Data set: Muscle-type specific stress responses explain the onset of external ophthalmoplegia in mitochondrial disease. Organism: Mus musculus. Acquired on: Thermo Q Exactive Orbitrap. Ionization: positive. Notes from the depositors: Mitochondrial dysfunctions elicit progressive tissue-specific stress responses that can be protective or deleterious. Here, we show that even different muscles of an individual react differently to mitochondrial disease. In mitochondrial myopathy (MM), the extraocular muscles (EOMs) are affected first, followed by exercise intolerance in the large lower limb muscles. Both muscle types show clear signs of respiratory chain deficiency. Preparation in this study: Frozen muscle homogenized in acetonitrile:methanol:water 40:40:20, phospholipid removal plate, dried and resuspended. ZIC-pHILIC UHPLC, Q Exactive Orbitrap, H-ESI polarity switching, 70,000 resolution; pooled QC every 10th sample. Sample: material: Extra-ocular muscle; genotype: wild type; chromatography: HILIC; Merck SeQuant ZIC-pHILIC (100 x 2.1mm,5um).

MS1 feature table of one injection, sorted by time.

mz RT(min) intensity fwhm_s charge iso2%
170.118 4.33 1.5e5 16 - -
155.081 4.33 1.5e5 12 - -
99.092 4.33 1.5e5 18 - -
256.165 4.33 1.2e5 7 - -
209.129 4.33 1.2e5 9 - -
188.128 4.33 1.2e5 48 - -
174.112 4.35 5.6e5 13 - -
203.178 4.35 5.3e5 8 - -
139.073 4.35 3.0e5 14 - -
112.087 4.35 2.8e5 74 - -
172.097 4.35 2.7e5 46 - -
128.071 4.35 2.0e5 43 - -
208.133 4.35 1.5e5 15 - -
165.091 4.35 8.9e4 14 - -
140.082 4.36 6.1e5 10 - -
393.115 4.36 5.6e5 14 1 -
157.086 4.36 3.0e5 14 - -
200.128 4.36 2.8e5 20 - -
192.069 4.36 2.0e5 10 - -
73.065 4.36 1.9e5 67 - -
204.123 4.36 1.8e5 26 - -
212.149 4.36 9.9e4 20 - -
158.081 4.38 3.7e5 33 - -
152.071 4.38 2.1e5 29 - -
191.111 4.38 1.4e5 43 - -
210.097 4.38 1.3e5 5 - -
187.096 4.38 1.2e5 27 - -
210.135 4.40 7.8e5 14 1 -
377.141 4.40 6.2e5 15 - -
219.086 4.40 3.5e5 12 - -
131.162 4.40 1.4e5 26 - -
100.039 4.40 1.0e5 9 - -
243.134 4.40 9.0e4 20 - -
170.081 4.42 2.0e6 12 1 -
355.160 4.42 2.0e6 12 1 -
85.065 4.42 1.8e6 12 1 -
195.123 4.42 9.0e5 22 1 -
372.186 4.42 8.4e5 12 1 -
116.071 4.42 6.7e5 29 - -
160.097 4.42 4.5e5 18 - -
106.086 4.42 4.3e5 10 - -
196.118 4.42 3.6e5 12 - -
203.139 4.42 3.4e5 13 - -
143.082 4.42 2.3e5 18 - -
90.091 4.42 1.6e5 34 - -
206.081 4.42 1.5e5 12 - -
109.032 4.42 1.4e5 11 - -
89.071 4.42 1.3e5 37 - -
337.149 4.44 1.7e6 12 1 -
82.053 4.44 9.8e5 49 - -
458.223 4.44 4.4e5 12 1 -
212.103 4.44 3.8e5 15 - -
270.315 4.44 2.2e5 30 - -
172.133 4.44 2.2e5 42 - -
400.217 4.44 1.8e5 9 - -
117.066 4.44 1.6e5 18 - -
188.092 4.44 1.6e5 32 - -
280.154 4.44 1.2e5 18 - -
143.107 4.44 1.1e5 23 - -
431.392 4.44 1.0e5 23 - -
171.099 4.44 1.0e5 8 - -
256.175 4.44 9.9e4 39 - -
155.107 4.44 9.4e4 14 - -
239.128 4.44 9.1e4 34 - -
332.331 4.46 5.5e5 33 1 -
222.087 4.46 5.2e5 16 1 -
338.342 4.46 4.3e5 91 - -
217.118 4.46 2.6e5 16 - -
121.051 4.46 2.6e5 9 - -
179.092 4.46 2.5e5 14 - -
151.061 4.46 1.9e5 8 - -
162.112 4.46 1.6e5 23 - -
186.222 4.46 1.4e5 21 - -
222.170 4.46 1.2e5 32 - -
107.070 4.46 1.1e5 64 - -
202.150 4.46 1.0e5 12 - -
148.043 4.46 9.2e4 18 - -
183.102 4.48 3.1e5 111 - -
196.170 4.48 1.9e5 35 - -
117.102 4.48 1.4e5 19 - -
151.087 4.48 1.2e5 14 - -
180.102 4.48 1.1e5 43 - -
192.123 4.48 1.1e5 30 - -
84.081 4.48 1.0e5 22 - -
200.164 4.50 5.2e5 28 - -
430.389 4.50 3.5e5 29 - -
111.055 4.50 2.7e5 12 - -
178.107 4.50 2.5e5 13 - -
84.064 4.50 1.8e5 119 - -
714.467 4.50 1.8e5 50 - -
136.076 4.50 1.7e5 20 - -
105.074 4.50 1.6e5 43 - -
169.122 4.50 1.2e5 14 - -
472.202 4.50 1.1e5 14 - -
74.071 4.50 1.0e5 11 - -
144.982 4.52 7.2e5 21 - -
142.086 4.52 5.2e5 15 - -
162.076 4.52 4.4e5 16 - -
130.123 4.52 4.3e5 23 - -
327.122 4.52 1.4e5 13 - -
284.162 4.52 1.2e5 22 - -
187.054 4.52 1.2e5 13 - -
283.140 4.52 1.1e5 13 - -
71.049 4.52 9.5e4 42 - -
228.196 4.54 2.5e5 76 - -
416.212 4.54 2.3e5 23 - -
240.142 4.54 2.2e5 119 - -
145.050 4.54 1.6e5 15 - -
215.102 4.54 1.3e5 20 - -
313.175 4.54 1.3e5 97 - -
80.026 4.54 1.0e5 20 - -
118.090 4.54 1.0e5 22 - -
57.070 4.54 9.2e4 23 - -
181.053 4.56 2.8e5 12 - -
320.145 4.56 1.3e5 14 - -
126.066 4.56 1.2e5 7 - -
248.113 4.56 1.2e5 15 - -
214.155 4.56 1.2e5 16 - -
199.169 4.56 1.0e5 49 - -
244.154 4.58 6.8e5 19 1 -
249.144 4.58 1.9e5 12 - -
149.023 4.58 1.5e5 57 - -
102.055 4.58 1.2e5 13 - -
75.055 4.60 4.6e5 12 - -
266.139 4.60 3.0e5 16 - -
321.246 4.60 1.3e5 22 - -
202.193 4.60 1.2e5 21 - -
92.016 4.60 1.1e5 9 - -
222.113 4.62 1.8e5 77 - -
186.076 4.62 1.2e5 23 - -
224.092 4.62 9.8e4 21 - -
241.143 4.62 9.1e4 48 - -
284.331 4.64 3.9e5 33 - -
419.315 4.64 1.9e5 110 - -
181.064 4.64 9.6e4 27 - -
118.091 4.64 9.0e4 20 - -
320.243 4.66 7.9e5 26 - -
210.087 4.66 7.0e5 14 1 -
327.008 4.66 4.6e5 148 - -
193.134 4.66 2.1e5 54 - -
220.072 4.66 2.0e5 19 - -
137.081 4.66 1.8e5 14 - -
113.071 4.66 1.4e5 12 - -
259.077 4.66 1.2e5 23 - -
401.114 4.66 9.9e4 18 - -
197.154 4.66 8.9e4 80 - -
144.138 4.68 1.2e6 6 - -
203.091 4.68 1.2e5 33 - -
220.136 4.68 1.1e5 7 - -
242.100 4.70 2.2e6 23 1 -
220.109 4.70 5.3e5 15 - -
74.060 4.70 5.0e5 36 - -
220.102 4.70 1.9e5 9 - -
204.087 4.70 1.8e5 18 - -
129.055 4.70 8.9e4 34 - -
134.027 4.72 1.4e6 16 1 -
258.074 4.72 9.7e5 23 - -
461.210 4.72 3.0e5 15 1 -
179.074 4.72 2.8e5 19 - -
311.127 4.72 2.3e5 19 - -
175.108 4.72 2.1e5 34 - -
88.022 4.72 1.3e5 14 - -
191.048 4.72 1.1e5 19 - -
285.334 4.72 1.0e5 9 - -
390.223 4.72 1.0e5 26 - -
202.122 4.72 9.3e4 7 - -
144.982 4.73 7.1e5 103 - -
323.181 4.73 4.1e5 25 1 -
97.040 4.73 3.2e5 68 - -
221.116 4.73 2.3e5 21 - -
234.133 4.73 1.9e5 87 - -
98.024 4.73 1.6e5 16 - -
246.114 4.73 1.3e5 22 - -
206.093 4.73 1.0e5 14 - -
57.070 4.73 9.0e4 14 - -
402.358 4.75 8.7e5 30 1 -
236.113 4.75 2.2e5 15 - -
258.279 4.75 1.3e5 32 - -
220.107 4.77 6.0e5 14 - -
146.980 4.77 3.3e5 124 - -
220.132 4.77 2.5e5 23 - -
99.055 4.77 1.4e5 13 - -
126.077 4.77 1.4e5 15 - -
141.113 4.77 1.3e5 13 - -
201.112 4.77 1.2e5 49 - -
118.082 4.77 1.2e5 7 - -
320.207 4.77 1.1e5 18 - -
220.030 4.77 9.5e4 22 - -
85.028 4.77 9.1e4 9 - -
217.107 4.79 3.2e5 71 - -
72.044 4.79 1.4e5 23 - -
339.345 4.79 1.4e5 40 - -
132.077 4.79 1.4e5 20 - -
59.073 4.79 1.1e5 35 - -
240.102 4.81 1.9e5 16 - -
150.077 4.81 1.1e5 13 - -
150.110 4.81 1.0e5 6 - -
237.090 4.81 9.8e4 20 - -
90.055 4.83 5.3e5 28 - -
110.060 4.83 3.9e5 12 - -
